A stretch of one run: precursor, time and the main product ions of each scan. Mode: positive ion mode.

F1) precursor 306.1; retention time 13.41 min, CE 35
mz 144.0 intens 999
mz 145.0 intens 61
mz 287.2 intens 14
mz 126.1 intens 12
mz 261.2 intens 11
mz 289.2 intens 11

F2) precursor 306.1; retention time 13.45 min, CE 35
mz 144.0 intens 999
mz 126.0 intens 15
mz 288.2 intens 12

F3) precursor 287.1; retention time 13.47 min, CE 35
mz 269.2 intens 999
mz 270.2 intens 409
mz 278.1 intens 342
mz 185.1 intens 240
mz 241.1 intens 233
mz 242.2 intens 191
mz 272.9 intens 189
mz 259.3 intens 173
mz 243.5 intens 173
mz 187.2 intens 153
mz 245.4 intens 142
mz 227.3 intens 141
mz 278.7 intens 132
mz 255.3 intens 130
mz 264.0 intens 108
mz 155.0 intens 104
mz 203.2 intens 103
mz 271.2 intens 102
mz 257.1 intens 96
mz 230.2 intens 95
mz 280.5 intens 77
mz 251.1 intens 76
mz 244.3 intens 76
mz 125.1 intens 66
mz 226.3 intens 65
mz 228.2 intens 58
mz 201.2 intens 52
mz 168.3 intens 50
mz 279.3 intens 49
mz 264.9 intens 48
mz 175.3 intens 48
mz 236.2 intens 48
mz 217.1 intens 48
mz 258.3 intens 45
mz 223.2 intens 45
mz 229.2 intens 44

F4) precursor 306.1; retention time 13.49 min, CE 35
mz 144.0 intens 999
mz 288.2 intens 35
mz 126.0 intens 13

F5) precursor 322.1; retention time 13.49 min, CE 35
mz 160.1 intens 999
mz 304.1 intens 86
mz 219.9 intens 54
mz 144.2 intens 46
mz 142.1 intens 45
mz 262.1 intens 39
mz 275.9 intens 30
mz 305.2 intens 25
mz 132.0 intens 19
mz 312.9 intens 17
mz 143.1 intens 16
mz 202.2 intens 15
mz 198.0 intens 15
mz 244.1 intens 14
mz 226.2 intens 14
mz 184.2 intens 11

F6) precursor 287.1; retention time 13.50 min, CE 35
mz 269.1 intens 999
mz 185.1 intens 517
mz 255.2 intens 346
mz 270.1 intens 336
mz 264.2 intens 302
mz 203.1 intens 287
mz 241.1 intens 260
mz 278.7 intens 251
mz 242.1 intens 199
mz 271.1 intens 197
mz 245.2 intens 169
mz 277.9 intens 156
mz 229.3 intens 147
mz 155.1 intens 145
mz 187.0 intens 143
mz 272.5 intens 143
mz 257.2 intens 138
mz 243.2 intens 120
mz 259.3 intens 117
mz 125.1 intens 113
mz 258.5 intens 111
mz 217.4 intens 96
mz 244.2 intens 94
mz 237.5 intens 93
mz 225.3 intens 85
mz 234.5 intens 83
mz 251.1 intens 79
mz 213.3 intens 76
mz 281.5 intens 75
mz 231.2 intens 74
mz 113.1 intens 74
mz 252.1 intens 73
mz 161.1 intens 70
mz 273.3 intens 66
mz 235.4 intens 62
mz 256.3 intens 61

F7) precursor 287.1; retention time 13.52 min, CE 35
mz 269.1 intens 999
mz 185.0 intens 619
mz 270.3 intens 465
mz 203.1 intens 396
mz 278.3 intens 301
mz 255.3 intens 287
mz 251.2 intens 205
mz 259.2 intens 196
mz 230.0 intens 194
mz 155.1 intens 187
mz 243.2 intens 173
mz 277.5 intens 163
mz 241.1 intens 156
mz 187.2 intens 155
mz 242.1 intens 144
mz 236.0 intens 140
mz 225.1 intens 130
mz 272.2 intens 127
mz 271.1 intens 118
mz 226.4 intens 116
mz 125.1 intens 109
mz 244.0 intens 108
mz 257.1 intens 101
mz 245.1 intens 100
mz 152.9 intens 98
mz 256.3 intens 89
mz 246.0 intens 86
mz 171.1 intens 80
mz 264.5 intens 70
mz 254.6 intens 70
mz 154.1 intens 67
mz 206.2 intens 66
mz 191.1 intens 59
mz 131.3 intens 56
mz 234.3 intens 55
mz 177.3 intens 53

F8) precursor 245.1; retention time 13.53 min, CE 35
mz 227.1 intens 999
mz 228.1 intens 352
mz 226.4 intens 238
mz 203.0 intens 213
mz 185.2 intens 195
mz 199.0 intens 163
mz 214.5 intens 153
mz 236.5 intens 102
mz 201.2 intens 101
mz 193.5 intens 85
mz 175.3 intens 80
mz 217.2 intens 76
mz 216.3 intens 76
mz 200.2 intens 70
mz 113.1 intens 67
mz 215.3 intens 66
mz 208.6 intens 65
mz 230.0 intens 55
mz 157.2 intens 53
mz 209.3 intens 51
mz 229.1 intens 46
mz 158.2 intens 45
mz 188.2 intens 45
mz 115.1 intens 43
mz 239.1 intens 40
mz 233.0 intens 39
mz 235.8 intens 37
mz 173.1 intens 36
mz 187.0 intens 36
mz 184.2 intens 33
mz 171.1 intens 33
mz 223.0 intens 33
mz 204.0 intens 30
mz 170.2 intens 28
mz 190.2 intens 28
mz 189.2 intens 28

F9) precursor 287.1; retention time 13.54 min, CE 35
mz 271.3 intens 999
mz 270.4 intens 958
mz 171.3 intens 229
mz 127.0 intens 174
mz 272.4 intens 158
mz 231.0 intens 134
mz 280.1 intens 130
mz 185.0 intens 117
mz 122.1 intens 85
mz 221.0 intens 83
mz 274.2 intens 80
mz 261.1 intens 80
mz 259.2 intens 78
mz 245.2 intens 75
mz 243.1 intens 73
mz 244.1 intens 69
mz 253.2 intens 60
mz 229.2 intens 52
mz 253.8 intens 49
mz 273.3 intens 49
mz 247.3 intens 48
mz 246.2 intens 43
mz 233.2 intens 40
mz 213.2 intens 39
mz 167.2 intens 38
mz 175.2 intens 38
mz 190.9 intens 38
mz 248.1 intens 36
mz 227.1 intens 35
mz 178.1 intens 35
mz 275.4 intens 34
mz 187.1 intens 33
mz 203.0 intens 31
mz 222.5 intens 31
mz 169.3 intens 30
mz 85.0 intens 30

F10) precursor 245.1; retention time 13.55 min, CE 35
mz 213.9 intens 999
mz 227.1 intens 846
mz 226.1 intens 534
mz 228.1 intens 269
mz 192.9 intens 234
mz 216.1 intens 205
mz 221.2 intens 173
mz 199.1 intens 155
mz 235.1 intens 148
mz 205.1 intens 139
mz 214.8 intens 138
mz 198.1 intens 133
mz 204.2 intens 128
mz 200.1 intens 126
mz 223.7 intens 111
mz 203.1 intens 106
mz 186.1 intens 98
mz 193.9 intens 96
mz 224.8 intens 85
mz 209.0 intens 79
mz 236.4 intens 78
mz 202.4 intens 78
mz 184.2 intens 74
mz 185.2 intens 72
mz 189.0 intens 69
mz 74.1 intens 68
mz 229.0 intens 68
mz 222.5 intens 66
mz 170.9 intens 59
mz 217.1 intens 56
mz 143.2 intens 55
mz 175.2 intens 53
mz 190.6 intens 49
mz 168.8 intens 47
mz 155.1 intens 46
mz 174.2 intens 45

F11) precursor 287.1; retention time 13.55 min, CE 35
mz 269.0 intens 999
mz 185.1 intens 712
mz 270.2 intens 453
mz 203.0 intens 450
mz 273.2 intens 315
mz 255.3 intens 301
mz 155.0 intens 261
mz 125.1 intens 252
mz 243.2 intens 218
mz 259.1 intens 185
mz 153.0 intens 178
mz 242.1 intens 158
mz 175.3 intens 156
mz 278.2 intens 155
mz 213.9 intens 148
mz 245.3 intens 140
mz 227.3 intens 130
mz 229.1 intens 107
mz 241.2 intens 107
mz 277.5 intens 101
mz 252.1 intens 99
mz 234.7 intens 98
mz 186.9 intens 90
mz 136.1 intens 88
mz 257.3 intens 79
mz 161.4 intens 79
mz 234.0 intens 78
mz 156.8 intens 69
mz 213.2 intens 64
mz 244.3 intens 64
mz 271.2 intens 63
mz 189.3 intens 63
mz 256.2 intens 61
mz 154.2 intens 59
mz 209.3 intens 57
mz 158.2 intens 54

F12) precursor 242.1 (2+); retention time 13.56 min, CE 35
mz 212.1 intens 999
mz 191.2 intens 326
mz 203.1 intens 72
mz 221.1 intens 57
mz 182.1 intens 44
mz 161.2 intens 34
mz 173.1 intens 26
mz 233.0 intens 25
mz 176.0 intens 23
mz 194.1 intens 20
mz 167.2 intens 13
mz 321.1 intens 12
mz 220.2 intens 12

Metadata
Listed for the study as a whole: Medicago truncatula, blank sample
Acquired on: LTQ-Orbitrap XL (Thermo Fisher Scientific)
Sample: tissue: shoot; treatment: 34S-labeled; organism: Medicago truncatula; cultivar: Jemalong A17
Project: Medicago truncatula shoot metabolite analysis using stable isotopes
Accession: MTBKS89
